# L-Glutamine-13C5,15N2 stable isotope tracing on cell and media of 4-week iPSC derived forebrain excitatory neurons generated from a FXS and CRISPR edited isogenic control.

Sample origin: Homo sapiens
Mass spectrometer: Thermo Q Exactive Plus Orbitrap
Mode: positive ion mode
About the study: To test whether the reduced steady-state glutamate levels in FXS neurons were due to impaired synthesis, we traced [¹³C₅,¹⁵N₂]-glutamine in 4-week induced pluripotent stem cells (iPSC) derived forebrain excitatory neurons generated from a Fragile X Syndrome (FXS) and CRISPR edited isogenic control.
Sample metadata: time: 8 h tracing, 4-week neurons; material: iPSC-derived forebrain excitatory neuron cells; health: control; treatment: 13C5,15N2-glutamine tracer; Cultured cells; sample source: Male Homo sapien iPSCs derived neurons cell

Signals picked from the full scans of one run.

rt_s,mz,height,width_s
459,163.060,2.1e5,28
459,282.144,2.0e5,20
459,368.135,1.9e5,17
459,159.077,1.6e5,24
459,188.092,1.3e5,21
459,304.046,1.3e5,10
459,198.124,1.2e5,31
459,275.103,1.2e5,21
459,130.123,1.1e5,11
460,244.079,7.5e5,16
460,97.029,6.6e5,11
460,498.174,5.9e5,10
460,216.087,5.2e5,16
460,395.088,3.5e5,8
460,548.199,2.4e5,13
460,109.029,2.3e5,8
460,660.221,2.0e5,10
460,383.116,1.7e5,18
460,126.092,1.7e5,28
460,89.055,1.5e5,8
460,302.114,1.5e5,14
461,356.155,6.8e5,10
461,137.082,2.9e5,18
461,120.057,2.8e5,8
461,759.214,2.4e5,11
461,202.108,2.4e5,18
461,264.054,2.2e5,16
461,276.144,1.9e5,31
461,387.149,1.9e5,18
461,120.074,1.8e5,6
461,190.071,1.3e5,14
461,146.093,1.0e5,30
461,747.225,9.9e4,7
461,120.023,9.8e4,7
463,476.191,5.8e5,10
463,146.081,5.3e5,38
463,143.082,5.1e5,21
463,294.155,4.5e5,40
463,79.034,3.8e5,7
463,85.077,3.1e5,130
